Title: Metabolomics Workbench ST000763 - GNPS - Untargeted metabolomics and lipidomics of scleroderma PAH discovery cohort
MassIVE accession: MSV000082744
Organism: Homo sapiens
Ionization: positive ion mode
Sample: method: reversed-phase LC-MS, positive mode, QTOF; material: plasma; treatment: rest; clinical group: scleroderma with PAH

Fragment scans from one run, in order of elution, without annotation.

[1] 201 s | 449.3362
{"productMz": [59.0635,59.0704,101.1179,449.3389],
 "RelativeIntensity": [44,7,5,100]}

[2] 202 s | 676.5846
{"productMz": [100.1126,498.1422,557.1636,577.4714,577.4974,616.1782,616.4127,616.4429,617.1984,676.5881],
 "RelativeIntensity": [13,2,7,2,2,90,2,12,3,100]}

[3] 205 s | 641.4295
{"productMz": [59.0604,111.0947,203.1436,219.1734,361.2218,458.3951,519.1888,581.2520,581.3109,582.3672,582.4037,583.2607,583.4158,641.4200],
 "RelativeIntensity": [4,7,5,100,9,19,3,8,3,3,7,5,3,63]}

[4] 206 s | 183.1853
{"productMz": [55.0588,59.0624,59.0686,101.1056,101.1117,124.0759,141.0614,141.1044,141.1360,183.1850],
 "RelativeIntensity": [9,3,3,2,4,3,5,15,3,100]}

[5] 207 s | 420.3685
{"productMz": [71.0849,119.0663,313.0072,325.0411,355.0891,385.3284,403.3435],
 "RelativeIntensity": [3,5,18,5,2,100,74]}

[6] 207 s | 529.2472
{"productMz": [95.0849,113.0949,117.0127,147.1195,271.2248,305.0399,361.1012,417.1528,529.2440],
 "RelativeIntensity": [4,27,3,1,6,2,3,24,100]}

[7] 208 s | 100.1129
{"productMz": [53.0423,55.0577,83.0880,100.1146],
 "RelativeIntensity": [4,100,73,59]}

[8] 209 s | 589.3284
{"productMz": [59.0623,119.0820,529.3083,589.3253],
 "RelativeIntensity": [21,1,4,100]}

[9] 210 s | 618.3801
{"productMz": [70.0646,88.0763,88.1142,119.0830,397.2048,499.1430,531.2721,545.1430,558.1629,559.1651],
 "RelativeIntensity": [5,59,48,23,17,11,100,13,31,94]}

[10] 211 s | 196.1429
{"productMz": [69.9613,71.9412,112.0511,113.9511,136.9058,154.0987,154.9747],
 "RelativeIntensity": [20,8,8,100,11,15,50]}

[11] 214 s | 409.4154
{"productMz": [58.0767,83.0853,100.1135,113.1312,114.1342,121.0363,149.0229,150.0238,167.0348,168.0354,211.1109,279.1567,280.1642,308.1559,310.3115,349.2293,351.2585,392.2899,409.4175],
 "RelativeIntensity": [2,3,35,3,4,8,100,38,11,8,3,6,17,11,5,4,6,68,17]}

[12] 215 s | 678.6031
{"productMz": [83.0898,100.1102,100.1171,184.0650,184.0797,579.3131,579.4898,617.1833,618.1871,618.4293,661.3246,661.4778,678.5988],
 "RelativeIntensity": [1,10,3,2,4,1,4,16,12,17,6,1,100]}

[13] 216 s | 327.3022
{"productMz": [59.0598,77.0373,77.0425,98.9856,100.1106,100.1198,146.9225,152.0692,153.0655,153.0769,174.9917,215.0216,215.0361,233.0374,239.2358,250.9981,251.0499,268.1347,309.2740,310.1758,310.3075],
 "RelativeIntensity": [9,5,6,100,5,3,6,15,6,4,60,23,7,20,2,75,5,5,16,8,23]}

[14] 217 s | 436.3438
{"productMz": [71.0830,130.9627,149.0223,167.0349,261.1532,335.2056,363.1767,376.1584,391.2814,436.3441],
 "RelativeIntensity": [3,1,49,18,6,2,10,3,46,100]}

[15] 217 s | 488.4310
{"productMz": [88.0704,88.0783,98.0955,471.3304],
 "RelativeIntensity": [22,22,91,100]}

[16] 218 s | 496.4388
{"productMz": [100.1143,184.0743,283.1799,414.2599,478.3257,496.4406],
 "RelativeIntensity": [70,100,16,19,32,32]}

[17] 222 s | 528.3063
{"productMz": [203.1439,219.1748,310.1450,528.3069],
 "RelativeIntensity": [11,100,4,91]}

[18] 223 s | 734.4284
{"productMz": [83.0849,100.1126,219.1852,523.1959,579.2617,616.1770,635.2792,635.3260,674.2199,674.2448,734.4304],
 "RelativeIntensity": [1,7,1,1,5,32,2,24,7,2,100]}

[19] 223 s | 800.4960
{"productMz": [59.0624,83.0843,100.1141,800.5022],
 "RelativeIntensity": [4,4,21,100]}

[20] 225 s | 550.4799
{"productMz": [59.0626,100.1143,117.0355,151.1093,159.1039,217.1248,218.1266,219.1231,219.1374,245.2231,269.0094,279.2314,291.1399,293.1479,318.1125,357.0692,409.3737,421.3280,451.2301,451.3649,490.2571,490.2726,497.4288,515.4399,515.4672,533.2097,533.4341,533.4582,548.7252,550.4754],
 "RelativeIntensity": [3,24,5,6,4,67,7,11,20,5,11,8,11,8,6,9,7,7,10,23,18,25,11,19,11,4,31,100,8,75]}

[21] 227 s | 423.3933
{"productMz": [59.0637,88.0779,88.1123,88.1187,197.1230,214.9945,279.1454,302.9631,324.1830,324.3329,423.3947],
 "RelativeIntensity": [13,100,3,19,5,15,22,6,54,54,85]}

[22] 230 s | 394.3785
{"productMz": [59.0627,83.0871,85.0427,85.0636,88.0776,88.1170,100.1137,101.1104,127.0903,133.0802,149.0212,150.0278,151.0201,151.0294,152.0357,169.0318,170.0380,195.1248,196.1415,210.1261,235.1218,240.1668,295.0850,295.0983,307.1391,311.1133,311.1819,352.1910,377.3224,377.3347,394.3820],
 "RelativeIntensity": [70,6,1,4,6,12,7,5,5,4,28,29,5,31,7,4,6,37,2,2,7,16,8,3,8,11,19,6,9,10,100]}

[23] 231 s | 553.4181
{"productMz": [59.0638,101.1090,121.1022,377.2003,431.2404,433.2623,454.2364,454.3690,493.2507],
 "RelativeIntensity": [24,28,86,73,19,20,100,20,83]}

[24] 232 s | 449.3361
{"productMz": [59.0622,84.0816,238.9551,301.0110,449.3349],
 "RelativeIntensity": [36,2,8,2,100]}

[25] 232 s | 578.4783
{"productMz": [100.1144,171.1015,279.2323,280.2312,281.2354,391.3488,479.2026,479.3882,481.0816,542.4672,543.4735,561.4877,578.4833],
 "RelativeIntensity": [20,4,8,21,5,17,23,4,34,2,2,57,100]}

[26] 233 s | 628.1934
{"productMz": [147.0649,207.0326,223.0636,241.0733,266.9984,267.0135,281.0507,297.0832,341.0175,355.0706,371.1010,429.0865,445.1189,593.1550,611.1715,628.1929],
 "RelativeIntensity": [3,9,26,4,23,3,23,8,19,98,100,21,29,10,5,61]}

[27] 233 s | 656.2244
{"productMz": [371.0962,656.2321],
 "RelativeIntensity": [3,100]}

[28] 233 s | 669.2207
{"productMz": [59.0617,100.1123,590.9485,625.1499,669.2208],
 "RelativeIntensity": [21,1,8,4,100]}

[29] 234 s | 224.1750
{"productMz": [138.9687,141.1057,150.0280,182.1266,224.1741],
 "RelativeIntensity": [3,10,31,38,100]}

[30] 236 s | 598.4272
{"productMz": [88.0778,100.1102,101.1195,184.0705,185.1003,219.1763,245.2270,249.1018,283.0782,318.1847,319.1833,319.2060,405.3724,429.3667,471.3725,494.2036,497.2077,527.4614,527.5067,538.3057,545.4879,545.5115,563.5095,581.2775,581.3591,581.4050,581.5222,598.4244],
 "RelativeIntensity": [1,5,2,2,1,2,2,2,1,3,1,1,51,6,2,3,3,4,6,6,11,2,11,5,5,3,24,100]}
